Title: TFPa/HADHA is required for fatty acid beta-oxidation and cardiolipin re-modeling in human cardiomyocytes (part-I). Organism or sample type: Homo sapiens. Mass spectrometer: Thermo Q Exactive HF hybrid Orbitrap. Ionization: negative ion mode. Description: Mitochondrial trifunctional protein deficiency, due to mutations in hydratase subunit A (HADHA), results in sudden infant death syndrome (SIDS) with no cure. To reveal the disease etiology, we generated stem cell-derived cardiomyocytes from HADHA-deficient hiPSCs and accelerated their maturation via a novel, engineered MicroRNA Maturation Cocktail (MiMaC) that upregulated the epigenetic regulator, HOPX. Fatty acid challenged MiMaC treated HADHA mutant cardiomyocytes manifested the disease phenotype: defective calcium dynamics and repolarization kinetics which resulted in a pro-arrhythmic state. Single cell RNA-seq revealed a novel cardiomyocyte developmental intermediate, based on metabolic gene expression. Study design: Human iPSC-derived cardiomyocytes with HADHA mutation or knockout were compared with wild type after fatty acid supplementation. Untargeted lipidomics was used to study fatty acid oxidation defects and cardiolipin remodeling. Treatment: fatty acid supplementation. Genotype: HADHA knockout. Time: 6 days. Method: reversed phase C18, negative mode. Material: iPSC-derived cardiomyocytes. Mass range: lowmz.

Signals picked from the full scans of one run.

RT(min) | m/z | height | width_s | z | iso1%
0.02 | 134.8640 | 8.1e5 | 3 | - | -
0.04 | 205.8667 | 1.2e5 | 3 | - | -
0.04 | 187.8603 | 4.7e5 | 3 | - | -
0.04 | 125.8990 | 3.3e5 | 5 | - | -
0.04 | 189.8574 | 3.2e5 | 3 | - | -
0.04 | 186.8827 | 1.5e5 | 3 | - | -
0.05 | 123.9009 | 8.0e5 | 5 | - | -
0.05 | 174.9690 | 1.6e5 | 6 | - | -
0.05 | 230.9800 | 1.5e5 | 10 | - | -
0.06 | 218.9594 | 3.7e5 | 10 | - | -
0.06 | 195.8102 | 1.8e5 | 9 | - | -
0.06 | 492.1093 | 1.3e5 | 8 | 1 | 19
0.07 | 257.8192 | 5.0e5 | 8 | - | -
0.07 | 255.8222 | 4.4e5 | 8 | - | -
0.07 | 177.8439 | 1.5e5 | 9 | - | -
0.08 | 194.9054 | 2.4e5 | 8 | - | -
0.08 | 159.9383 | 1.7e5 | 5 | - | -
0.08 | 117.9275 | 4.9e5 | 6 | - | -
0.08 | 144.9148 | 2.4e5 | 10 | - | -
0.08 | 171.9097 | 2.1e5 | 8 | - | -
0.08 | 201.9057 | 1.5e5 | 5 | - | -
0.08 | 161.9126 | 1.4e5 | 3 | - | -
0.08 | 118.9256 | 1.2e5 | 5 | - | -
0.09 | 100.9324 | 8.2e5 | 9 | - | -
0.09 | 136.8905 | 5.4e5 | 7 | - | -
0.09 | 115.9195 | 5.2e5 | 7 | - | -
0.09 | 135.8937 | 2.4e5 | 7 | - | -
0.09 | 135.9013 | 2.3e5 | 6 | - | -
0.09 | 114.9330 | 2.2e5 | 4 | - | -
0.09 | 100.9247 | 1.6e5 | 5 | - | -
0.09 | 216.8532 | 1.6e5 | 4 | - | -
0.09 | 101.9325 | 1.4e5 | 5 | - | -
0.09 | 211.2290 | 1.4e5 | 5 | - | -
0.09 | 212.9246 | 1.4e5 | 9 | - | -
0.09 | 150.8885 | 1.3e5 | 5 | - | -
0.10 | 259.8160 | 1.7e5 | 8 | - | -
0.10 | 215.8977 | 1.4e5 | 5 | - | -
0.11 | 118.9230 | 5.4e5 | 7 | - | -
0.11 | 144.9224 | 1.9e5 | 5 | - | -
0.12 | 197.8073 | 2.2e5 | 9 | - | -
0.12 | 153.8676 | 1.7e5 | 8 | - | -
0.12 | 208.3520 | 1.3e5 | 5 | - | -
0.13 | 179.8410 | 1.5e5 | 8 | - | -
0.13 | 141.9201 | 1.2e5 | 8 | - | -
0.14 | 155.8647 | 1.3e5 | 7 | - | -
0.14 | 120.0555 | 4.4e5 | 8 | - | -
0.17 | 116.9333 | 6.8e5 | 4 | - | -
0.21 | 141.0000 | 4.0e5 | 12 | - | -
0.21 | 212.0590 | 3.3e5 | 15 | - | -
0.23 | 115.9195 | 1.8e5 | 9 | - | -
0.28 | 140.9999 | 3.9e5 | 3 | - | -
0.28 | 246.9812 | 1.4e5 | 9 | - | -
0.32 | 143.9145 | 9.0e5 | 6 | - | -
0.35 | 259.8160 | 5.5e5 | 2 | - | -
0.35 | 177.8440 | 4.7e5 | 3 | - | -
0.35 | 494.1059 | 2.9e5 | 2 | - | -
0.35 | 212.0523 | 1.2e5 | 4 | - | -
0.36 | 268.8010 | 1.0e6 | 1 | - | -
0.36 | 181.8367 | 9.6e5 | 2 | - | -
0.36 | 144.8686 | 9.3e5 | 1 | - | -
0.36 | 146.8657 | 9.2e5 | 1 | - | -
0.36 | 121.9428 | 5.4e5 | 2 | - | -
0.36 | 150.8856 | 4.2e5 | 2 | - | -
0.36 | 269.0303 | 3.6e5 | 2 | - | -
0.37 | 161.8413 | 7.7e5 | 2 | - | -
0.37 | 187.8602 | 7.4e5 | 2 | - | -
0.37 | 154.8679 | 7.1e5 | 2 | - | -
0.37 | 158.8457 | 6.7e5 | 2 | - | -
0.37 | 171.9461 | 6.5e5 | 2 | - | -
0.37 | 132.8991 | 6.0e5 | 2 | - | -
0.37 | 266.8039 | 6.0e5 | 2 | - | -
0.37 | 137.8907 | 4.7e5 | 2 | - | -
0.37 | 152.8826 | 4.2e5 | 2 | - | -
0.37 | 394.2628 | 3.9e5 | 1 | 1 | 17
0.37 | 210.8421 | 3.6e5 | 2 | - | -
0.37 | 157.8617 | 3.5e5 | 2 | - | -
0.37 | 156.8648 | 3.4e5 | 2 | - | -
0.37 | 189.8572 | 3.3e5 | 2 | - | -
0.37 | 115.0025 | 3.2e5 | 2 | - | -
0.37 | 180.8588 | 3.1e5 | 2 | - | -
0.37 | 183.8338 | 2.7e5 | 2 | - | -
0.37 | 161.9126 | 2.4e5 | 1 | - | -
0.37 | 203.7985 | 2.2e5 | 2 | - | -
0.37 | 216.1238 | 2.0e5 | 1 | - | -
0.37 | 132.8667 | 1.9e5 | 3 | - | -
0.37 | 141.8669 | 1.7e5 | 1 | - | -
0.37 | 133.0131 | 1.7e5 | 2 | - | -
0.37 | 174.0399 | 1.6e5 | 2 | - | -
0.37 | 169.8331 | 1.6e5 | 2 | - | -
0.37 | 201.0763 | 1.4e5 | 2 | - | -
0.38 | 132.0192 | 6.9e5 | 20 | - | -
0.38 | 110.9745 | 6.4e5 | 2 | - | -
0.38 | 133.9906 | 2.6e5 | 2 | - | -
0.38 | 390.1593 | 2.4e5 | 2 | - | -
0.38 | 203.0013 | 1.9e5 | 2 | - | -
0.38 | 115.0752 | 1.9e5 | 4 | - | -
0.38 | 178.0502 | 1.6e5 | 2 | - | -
0.38 | 129.0182 | 1.2e5 | 3 | - | -
0.38 | 297.0798 | 9.9e5 | 2 | - | -
0.38 | 289.1015 | 8.6e5 | 2 | - | -
0.38 | 365.1177 | 8.1e5 | 2 | - | -
0.38 | 543.1656 | 6.3e5 | 2 | - | -
0.38 | 230.9966 | 6.3e5 | 2 | - | -
0.38 | 187.0412 | 5.6e5 | 2 | - | -
0.38 | 172.9905 | 5.5e5 | 2 | - | -
0.38 | 115.0388 | 3.4e5 | 3 | - | -
0.38 | 433.0167 | 3.3e5 | 2 | - | -
0.38 | 296.0833 | 2.9e5 | 2 | - | -
0.38 | 143.0702 | 2.7e5 | 2 | - | -
0.38 | 134.0059 | 2.5e5 | 2 | - | -
0.38 | 258.1711 | 2.4e5 | 2 | - | -
0.38 | 129.0546 | 2.2e5 | 4 | - | -
0.38 | 185.0814 | 1.8e5 | 3 | - | -
0.38 | 211.0973 | 1.6e5 | 3 | - | -
0.38 | 173.1175 | 1.6e5 | 6 | - | -
0.38 | 172.0970 | 1.4e5 | 2 | - | -
0.39 | 426.9678 | 8.8e5 | 2 | - | -
0.39 | 276.0773 | 5.2e5 | 2 | - | -
0.39 | 392.2114 | 4.2e5 | 2 | - | -
0.39 | 379.0824 | 3.4e5 | 2 | - | -
0.39 | 408.2064 | 3.0e5 | 2 | - | -
0.39 | 159.1017 | 2.7e5 | 5 | - | -
0.39 | 521.1064 | 2.1e5 | 2 | - | -
0.39 | 545.1812 | 1.9e5 | 2 | - | -
0.39 | 337.0542 | 1.8e5 | 2 | - | -
0.40 | 377.0856 | 9.8e5 | 2 | - | -
0.40 | 186.1128 | 8.4e5 | 3 | - | -
0.40 | 407.1178 | 7.1e5 | 2 | - | -
0.40 | 160.9345 | 5.8e5 | 2 | - | -
0.40 | 275.0540 | 5.7e5 | 2 | - | -
0.40 | 390.1955 | 4.2e5 | 2 | - | -
0.40 | 307.0841 | 2.5e5 | 2 | - | -
0.40 | 105.0446 | 2.5e5 | 3 | - | -
0.40 | 214.1443 | 2.4e5 | 2 | - | -
0.40 | 139.0061 | 2.2e5 | 3 | - | -
0.40 | 256.0594 | 2.1e5 | 2 | - | -
0.40 | 429.0802 | 1.9e5 | 2 | - | -
0.40 | 111.0187 | 1.8e5 | 4 | - | -
0.40 | 159.9382 | 1.7e5 | 1 | - | -
0.40 | 292.0725 | 1.7e5 | 2 | - | -
0.40 | 160.0506 | 1.6e5 | 5 | - | -
0.41 | 117.0180 | 7.7e5 | 2 | - | -
0.41 | 243.0619 | 7.6e5 | 2 | - | -
0.41 | 205.0519 | 7.4e5 | 2 | - | -
0.41 | 106.0398 | 7.2e5 | 22 | - | -
0.41 | 118.0399 | 7.2e5 | 10 | - | -
0.41 | 173.0811 | 6.0e5 | 3 | - | -
0.41 | 131.0338 | 5.9e5 | 2 | - | -
0.41 | 120.0555 | 5.5e5 | 5 | - | -
0.41 | 227.2013 | 4.3e5 | 3 | - | -
0.41 | 149.0445 | 3.6e5 | 2 | - | -
0.41 | 156.0557 | 2.8e5 | 3 | - | -
0.41 | 316.1163 | 2.2e5 | 2 | - | -
0.41 | 171.0664 | 2.0e5 | 3 | - | -
0.41 | 125.0232 | 1.7e5 | 2 | - | -
0.41 | 328.1072 | 8.4e5 | 1 | - | -
0.41 | 358.1514 | 6.1e5 | 2 | - | -
0.41 | 505.3756 | 4.1e5 | 1 | - | -
0.41 | 344.1352 | 3.9e5 | 2 | - | -
0.41 | 211.0819 | 3.6e5 | 2 | - | -
0.41 | 463.3281 | 3.5e5 | 1 | - | -
0.41 | 138.0549 | 3.2e5 | 4 | - | -
0.41 | 151.0604 | 2.9e5 | 2 | - | -
0.41 | 326.1106 | 2.9e5 | 2 | - | -
0.42 | 232.9750 | 9.7e5 | 1 | - | -
0.42 | 388.9847 | 8.5e5 | 3 | - | -
0.42 | 234.9754 | 7.8e5 | 3 | - | -
0.42 | 212.0198 | 7.3e5 | 8 | - | -
0.42 | 118.0497 | 6.9e5 | 3 | - | -
0.42 | 485.0032 | 6.1e5 | 3 | - | -
0.42 | 470.9877 | 6.0e5 | 2 | - | -
0.42 | 158.9380 | 5.7e5 | 3 | - | -
0.42 | 263.0972 | 4.6e5 | 2 | - | -
0.42 | 134.0460 | 4.5e5 | 4 | - | -
0.42 | 344.9790 | 4.3e5 | 1 | - | -
0.42 | 194.9880 | 4.2e5 | 4 | - | -
0.42 | 228.1603 | 3.9e5 | 4 | - | -
0.42 | 538.9756 | 2.2e5 | 4 | - | -
0.42 | 131.0450 | 2.2e5 | 4 | - | -
0.42 | 183.1018 | 1.7e5 | 2 | - | -
0.43 | 306.9815 | 1.0e6 | 3 | - | -
0.43 | 292.9660 | 1.9e5 | 4 | - | -
0.43 | 212.0866 | 9.4e5 | 169 | - | -
0.43 | 238.9938 | 9.4e5 | 3 | - | -
0.43 | 336.9710 | 2.7e5 | 3 | - | -
0.43 | 258.0800 | 2.0e5 | 3 | - | -
0.43 | 144.9723 | 1.3e5 | 3 | - | -
0.44 | 130.9430 | 8.5e5 | 2 | - | -
0.44 | 246.0747 | 4.5e5 | 3 | - | -
0.44 | 460.2486 | 4.3e5 | 2 | - | -
0.44 | 365.1393 | 3.7e5 | 3 | - | -
0.44 | 101.9325 | 2.9e5 | 4 | - | -
0.44 | 181.0086 | 2.8e5 | 2 | - | -
0.44 | 228.0637 | 2.5e5 | 2 | - | -
0.44 | 121.0396 | 2.4e5 | 22 | - | -
0.44 | 337.2028 | 2.3e5 | 4 | - | -
0.44 | 221.1180 | 2.1e5 | 2 | - | -
0.44 | 339.2292 | 2.0e5 | 4 | - | -
0.44 | 263.0124 | 1.9e5 | 2 | - | -
0.44 | 319.1333 | 1.8e5 | 3 | - | -
